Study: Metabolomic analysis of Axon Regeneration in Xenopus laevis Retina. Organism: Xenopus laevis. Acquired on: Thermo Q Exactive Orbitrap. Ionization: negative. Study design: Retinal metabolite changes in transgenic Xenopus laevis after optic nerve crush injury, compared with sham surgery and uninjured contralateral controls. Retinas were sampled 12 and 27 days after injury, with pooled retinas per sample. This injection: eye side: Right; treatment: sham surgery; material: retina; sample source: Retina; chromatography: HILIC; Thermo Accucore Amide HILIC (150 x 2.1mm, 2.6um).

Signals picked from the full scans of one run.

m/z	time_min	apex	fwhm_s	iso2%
231.818	0.43	4.8e3	9	-
199.805	0.50	2.5e5	7	-
189.858	0.50	1.9e5	6	-
164.835	0.50	1.6e5	7	-
158.990	0.50	1.4e5	6	-
159.869	0.50	8.6e4	8	-
214.135	0.50	8.4e4	7	-
186.103	0.50	8.4e4	12	-
164.004	0.50	8.2e4	14	-
200.119	0.50	6.1e4	19	-
180.899	0.50	6.0e4	5	-
180.972	0.50	5.7e4	6	-
178.977	0.50	4.8e4	5	-
391.189	0.50	4.6e4	19	-
381.160	0.50	4.0e4	9	33
224.803	0.50	4.0e4	8	-
138.005	0.50	3.9e4	9	-
173.084	0.50	3.8e4	18	-
248.961	0.50	3.7e4	6	-
158.846	0.50	3.3e4	7	-
256.050	0.50	2.8e4	15	21
137.008	0.50	2.8e4	6	-
193.815	0.50	2.7e4	7	-
316.948	0.50	2.4e4	10	-
179.902	0.50	2.4e4	7	-
194.988	0.50	2.3e4	6	-
328.128	0.50	1.8e4	16	-
418.081	0.50	1.7e4	10	-
264.935	0.50	1.5e4	5	-
300.097	0.50	1.5e4	17	-
260.141	0.50	1.4e4	18	-
250.112	0.50	1.3e4	17	-
232.109	0.50	1.3e4	18	-
314.113	0.50	1.3e4	14	-
222.080	0.50	1.3e4	18	-
159.878	0.50	1.2e4	10	-
198.808	0.50	1.1e4	9	-
236.096	0.50	1.1e4	18	-
196.811	0.50	1.1e4	8	-
246.125	0.50	1.1e4	4	-
182.988	0.50	1.1e4	17	-
306.967	0.50	1.0e4	6	-
263.115	0.50	1.0e4	10	-
128.877	0.50	8.9e3	7	-
132.871	0.50	8.1e3	10	-
321.103	0.50	7.8e3	9	-
194.924	0.50	7.5e3	7	-
332.922	0.50	7.3e3	6	-
257.819	0.50	7.0e3	7	-
161.875	0.50	6.9e3	5	-
252.109	0.50	6.9e3	4	-
264.136	0.50	6.4e3	5	-
326.904	0.50	6.2e3	4	-
346.187	0.50	6.1e3	10	-
126.935	0.50	5.9e3	16	-
287.078	0.50	5.8e3	17	-
154.923	0.50	5.7e3	12	-
209.061	0.50	5.5e3	18	-
161.864	0.50	5.0e3	9	-
153.991	0.50	4.9e3	13	-
238.932	0.50	4.7e3	14	-
433.236	0.50	4.5e3	10	-
287.152	0.50	4.5e3	8	-
104.953	0.50	4.3e3	13	-
247.890	0.50	4.2e3	20	-
80.974	0.52	1.4e5	8	38
107.993	0.52	2.0e4	6	-
162.982	0.54	7.9e4	24	-
123.901	0.54	7.1e4	5	-
142.896	0.54	5.3e4	8	-
134.867	0.54	4.6e4	8	-
244.807	0.54	3.8e4	18	-
310.734	0.54	3.7e4	12	-
246.805	0.54	3.5e4	19	-
177.865	0.54	3.0e4	20	-
132.869	0.54	2.9e4	13	-
98.906	0.54	1.9e4	5	-
267.748	0.54	1.6e4	8	-
82.953	0.54	1.5e4	7	-
144.893	0.54	1.4e4	16	-
158.870	0.54	1.3e4	10	-
127.896	0.54	1.1e4	13	-
139.896	0.54	9.8e3	16	-
100.904	0.54	9.6e3	15	-
134.868	0.54	9.4e3	4	-
265.750	0.54	8.7e3	18	-
181.899	0.54	8.2e3	5	-
231.829	0.54	8.2e3	15	-
160.867	0.54	8.2e3	15	-
108.934	0.54	7.9e3	6	-
222.804	0.54	7.8e3	10	-
158.978	0.54	7.0e3	12	-
100.903	0.54	6.4e3	14	-
169.834	0.54	6.1e3	16	-
208.987	0.54	5.5e3	19	-
89.023	0.54	5.1e3	13	-
156.873	0.54	4.8e3	12	-
160.868	0.54	4.6e3	14	-
237.795	0.54	4.5e3	14	-
157.870	0.55	8.9e4	4	-
158.846	0.55	2.3e4	14	-
174.094	0.55	1.7e4	20	-
249.099	0.55	1.0e4	14	-
210.884	0.55	8.3e3	23	-
248.887	0.55	8.2e3	13	-
146.891	0.55	7.5e3	21	-
236.081	0.55	6.6e3	13	-
200.913	0.55	6.0e3	10	-
255.822	0.55	6.0e3	14	-
408.179	0.55	5.5e3	17	-
386.842	0.55	5.3e3	9	-
334.865	0.55	5.1e3	12	-
135.912	0.55	4.6e3	12	-
215.880	0.55	4.6e3	8	-
197.923	0.55	4.3e3	8	-
227.794	0.59	1.0e5	12	-
123.901	0.59	7.3e4	7	-
312.731	0.59	5.8e4	12	-
314.729	0.59	4.3e4	12	-
125.899	0.59	3.1e4	13	-
125.898	0.59	2.3e4	13	-
316.727	0.59	1.7e4	12	-
229.791	0.59	1.7e4	12	-
248.802	0.59	1.2e4	17	-
269.746	0.59	9.7e3	12	-
233.827	0.59	7.4e3	13	-
318.724	0.59	4.2e3	12	-
138.859	0.61	2.0e5	14	-
158.990	0.61	1.3e5	7	-
189.931	0.61	1.1e5	4	-
305.964	0.61	8.8e4	13	-
230.766	0.61	8.4e4	16	-
180.899	0.61	8.1e4	4	-
307.961	0.61	8.1e4	13	35
214.880	0.61	7.9e4	12	-
180.973	0.61	7.1e4	4	-
146.938	0.61	6.7e4	4	-
214.135	0.61	5.6e4	10	-
128.959	0.61	5.6e4	4	-
248.961	0.61	4.5e4	4	-
178.977	0.61	3.9e4	12	-
298.943	0.61	3.2e4	7	-
191.855	0.61	3.1e4	12	-
138.005	0.61	2.8e4	6	-
129.975	0.61	2.8e4	4	-
258.916	0.61	2.7e4	4	-
197.889	0.61	2.7e4	4	-
336.859	0.61	2.5e4	4	23
335.862	0.61	2.5e4	4	-
216.877	0.61	2.4e4	12	-
182.896	0.61	2.3e4	4	-
134.867	0.61	2.3e4	5	-
126.880	0.61	2.2e4	4	-
345.184	0.61	2.2e4	19	-
188.933	0.61	2.1e4	4	-
144.894	0.61	2.0e4	22	-
207.918	0.61	1.9e4	4	-
185.865	0.61	1.8e4	10	-
145.941	0.61	1.8e4	4	-
235.926	0.61	1.6e4	10	-
134.868	0.61	1.5e4	4	-
325.833	0.61	1.4e4	7	-
196.947	0.61	1.4e4	10	-
152.925	0.61	1.3e4	4	-
384.936	0.61	1.3e4	9	-
264.935	0.61	1.2e4	4	-
277.131	0.61	1.2e4	10	-
102.956	0.61	1.1e4	10	-
326.830	0.61	1.1e4	13	26
257.919	0.61	1.0e4	5	-
169.873	0.61	1.0e4	10	-
199.886	0.61	1.0e4	9	-
146.965	0.61	1.0e4	4	-
332.922	0.61	9.9e3	4	-
159.886	0.61	9.8e3	10	-
206.921	0.61	8.8e3	6	-
186.001	0.61	8.7e3	10	-
187.106	0.61	8.5e3	19	-
224.909	0.61	8.0e3	9	-
392.193	0.61	8.0e3	8	-
174.864	0.61	7.7e3	5	-
241.899	0.61	6.8e3	12	-
161.884	0.61	6.7e3	4	-
135.004	0.61	6.7e3	12	-
174.955	0.61	6.6e3	13	-
316.801	0.61	6.6e3	10	-
170.944	0.61	6.4e3	8	-
134.870	0.61	6.3e3	9	-
134.869	0.61	6.0e3	5	-
134.823	0.61	5.8e3	6	-
481.793	0.61	5.6e3	9	-
118.930	0.61	5.3e3	8	-
212.884	0.61	5.2e3	10	-
163.907	0.61	4.6e3	20	-
245.989	0.61	4.5e3	15	-
119.946	0.61	4.3e3	9	-
97.898	0.61	4.2e3	5	-
196.892	0.61	4.2e3	18	-
124.954	0.61	4.2e3	10	-
194.988	0.62	2.4e4	10	-
148.952	0.62	1.6e4	4	-
172.083	0.62	1.4e4	8	-
87.002	0.62	1.4e4	4	-
489.278	0.62	6.2e3	6	-
260.099	0.62	6.1e3	6	-
172.091	0.64	1.5e4	9	-
264.009	0.64	1.2e4	4	-
98.906	0.66	1.1e4	5	-
265.148	0.67	7.7e4	27	-
186.103	0.67	4.5e4	8	-
308.917	0.67	2.0e4	4	-
138.005	0.67	1.9e4	5	-
309.174	0.67	5.5e3	28	-
187.006	0.67	4.8e3	5	-
172.991	0.69	5.2e3	4	-
190.928	0.71	8.7e4	4	-
178.880	0.71	7.9e4	5	-
224.971	0.71	3.3e4	4	-
180.899	0.71	2.7e4	8	-
158.870	0.71	5.8e3	4	-
186.045	0.73	7.0e4	5	-
164.004	0.73	5.6e4	5	-
325.185	0.73	5.5e4	6	6
311.169	0.73	4.3e4	5	8
594.323	0.73	2.0e4	5	-
68.994	0.73	1.7e4	5	-
182.996	0.73	1.6e4	5	-
122.975	0.73	8.4e3	5	-
316.739	0.74	1.5e5	3	-
318.738	0.74	7.5e4	3	-
193.815	0.74	6.3e4	12	-
289.744	0.74	3.6e4	3	-
287.747	0.74	3.3e4	3	-
126.904	0.74	2.9e4	5	-
196.811	0.74	2.5e4	23	104
297.153	0.74	2.4e4	5	-
247.810	0.74	1.7e4	4	-
148.952	0.74	1.5e4	6	-
190.004	0.74	1.4e4	25	-
291.741	0.74	1.3e4	3	-
255.822	0.74	1.0e4	5	-
271.136	0.74	9.2e3	5	-
252.778	0.74	8.2e3	4	-
224.827	0.74	6.8e3	4	-
498.280	0.74	6.6e3	6	-
162.835	0.74	5.6e3	3	-
484.265	0.74	5.4e3	4	-
187.860	0.76	2.5e5	6	61
159.869	0.76	6.8e4	4	-
191.855	0.76	2.4e4	5	-
310.915	0.76	1.1e4	23	-
438.244	0.76	9.0e3	5	-
121.912	0.76	7.8e3	8	-
141.867	0.76	6.9e3	5	-
165.902	0.76	6.4e3	26	-
156.877	0.76	5.9e3	4	-
143.864	0.76	5.3e3	5	-
170.870	0.78	8.3e4	5	-
276.779	0.78	7.4e3	5	-
259.766	0.78	6.8e3	5	-
276.714	0.78	4.3e3	9	-
91.002	0.85	2.7e5	6	-
187.048	0.85	6.2e3	12	-
135.970	0.88	5.7e4	14	-
211.018	0.88	4.0e4	22	-
180.972	0.88	3.4e4	3	-
128.877	0.88	2.1e4	5	-
339.200	0.88	1.8e4	39	-
192.928	0.88	1.4e4	4	-
136.909	0.88	1.3e4	3	-
293.180	0.88	9.7e3	20	-
158.978	0.88	4.6e3	13	-
157.871	0.90	2.5e5	7	43
178.880	0.90	2.2e5	9	43
190.928	0.90	1.7e5	6	-
186.045	0.90	1.1e5	12	-
228.799	0.90	6.7e4	9	-
180.899	0.90	6.7e4	6	-
247.810	0.90	6.6e4	6	-
189.931	0.90	6.3e4	6	-
126.880	0.90	5.3e4	6	-
215.073	0.90	4.3e4	16	-
68.994	0.90	4.2e4	4	-
146.938	0.90	4.0e4	6	-
257.768	0.90	3.6e4	7	-
201.057	0.90	3.2e4	15	-
249.808	0.90	2.8e4	4	-
174.864	0.90	2.6e4	6	-
128.959	0.90	2.4e4	7	-
169.873	0.90	2.2e4	6	-
179.902	0.90	2.2e4	4	-
182.896	0.90	2.2e4	7	-
326.830	0.90	1.9e4	5	27
188.986	0.90	1.9e4	16	-
335.862	0.90	1.8e4	6	-
325.833	0.90	1.7e4	6	-
322.702	0.90	1.6e4	26	-
132.864	0.90	1.6e4	8	-
168.875	0.90	1.5e4	6	-
316.801	0.90	1.4e4	6	-
142.896	0.90	1.4e4	7	-
315.804	0.90	1.4e4	6	-
137.008	0.90	1.3e4	5	-
145.941	0.90	1.2e4	7	-
188.933	0.90	1.1e4	8	-
235.926	0.90	1.1e4	6	-
214.077	0.90	1.0e4	21	-
347.706	0.90	9.7e3	6	-
185.845	0.90	9.6e3	12	-
316.948	0.90	9.4e3	6	-
317.801	0.90	9.3e3	6	-
210.867	0.90	8.8e3	5	-
318.798	0.90	8.6e3	7	-
149.010	0.90	8.1e3	15	-
200.061	0.90	8.1e3	16	-
259.766	0.90	7.7e3	6	-
181.899	0.90	7.1e3	6	-
170.872	0.90	7.1e3	16	-
278.777	0.90	7.1e3	6	-
215.868	0.90	7.0e3	14	-
308.770	0.90	6.8e3	5	-
201.821	0.90	6.7e3	6	-
156.873	0.90	6.5e3	7	-
138.906	0.90	6.4e3	4	-
161.864	0.90	6.2e3	6	-
324.836	0.90	5.9e3	5	-
334.865	0.90	5.3e3	8	-
217.865	0.90	5.2e3	5	-
173.868	0.90	4.7e3	15	-
115.019	0.90	4.7e3	13	-
172.829	0.90	4.5e3	4	-
102.956	0.92	7.3e3	5	-
82.971	0.94	3.9e4	5	-
107.993	0.94	2.3e4	4	-
150.002	0.94	7.9e3	20	-
112.982	0.94	7.7e3	5	-
159.886	0.94	5.5e3	7	-
305.776	0.94	4.9e3	13	-
307.773	0.94	4.8e3	15	-
80.974	0.95	1.0e5	4	-
164.004	0.95	5.4e4	14	-
135.970	0.95	5.0e4	6	-
82.953	0.95	1.9e4	7	-
249.808	0.95	1.8e4	4	-
270.751	0.95	1.0e4	17	-
345.709	0.95	9.6e3	7	-
159.866	0.95	6.8e3	9	-
162.841	0.97	1.7e4	5	-
176.817	1.01	4.9e4	21	-
326.698	1.01	1.2e4	19	-
226.801	1.02	2.7e5	18	-
170.870	1.02	2.6e5	6	67
189.858	1.02	2.3e5	10	-
190.928	1.02	2.0e5	3	2
148.006	1.02	1.8e5	22	-
138.859	1.02	1.5e5	20	-
232.764	1.02	1.4e5	37	-
158.846	1.02	1.0e5	7	-
159.869	1.02	1.0e5	7	-
139.001	1.02	1.0e5	25	-
189.931	1.02	7.3e4	3	7
178.815	1.02	7.2e4	28	-
180.899	1.02	7.2e4	4	-
68.994	1.02	7.0e4	3	-
186.045	1.02	6.7e4	4	-
164.004	1.02	6.6e4	6	-
191.000	1.02	6.1e4	17	-
255.771	1.02	6.0e4	6	-
253.773	1.02	6.0e4	6	-
193.815	1.02	5.8e4	8	-
146.938	1.02	5.4e4	4	-
214.880	1.02	4.6e4	4	-
180.973	1.02	4.5e4	5	-
163.839	1.02	3.8e4	10	-
206.012	1.02	3.7e4	29	-
248.961	1.02	3.3e4	6	-
236.759	1.02	3.2e4	39	-
128.959	1.02	3.2e4	4	-
126.904	1.02	3.0e4	4	-
342.120	1.02	2.8e4	22	-
332.091	1.02	2.6e4	7	33
336.859	1.02	2.6e4	5	-
138.005	1.02	2.6e4	17	-
258.916	1.02	2.5e4	4	-
185.865	1.02	2.4e4	7	-
324.700	1.02	2.3e4	20	-
179.902	1.02	2.1e4	4	-
183.848	1.02	1.9e4	6	-
145.941	1.02	1.9e4	5	-
231.932	1.02	1.7e4	4	-
335.862	1.02	1.6e4	5	-
159.844	1.02	1.6e4	9	-
180.812	1.02	1.6e4	35	-
316.948	1.02	1.6e4	4	-
182.996	1.02	1.5e4	17	-
171.870	1.02	1.4e4	6	-
257.919	1.02	1.4e4	5	-
316.801	1.02	1.4e4	4	-
210.884	1.02	1.4e4	6	-
129.975	1.02	1.3e4	7	-
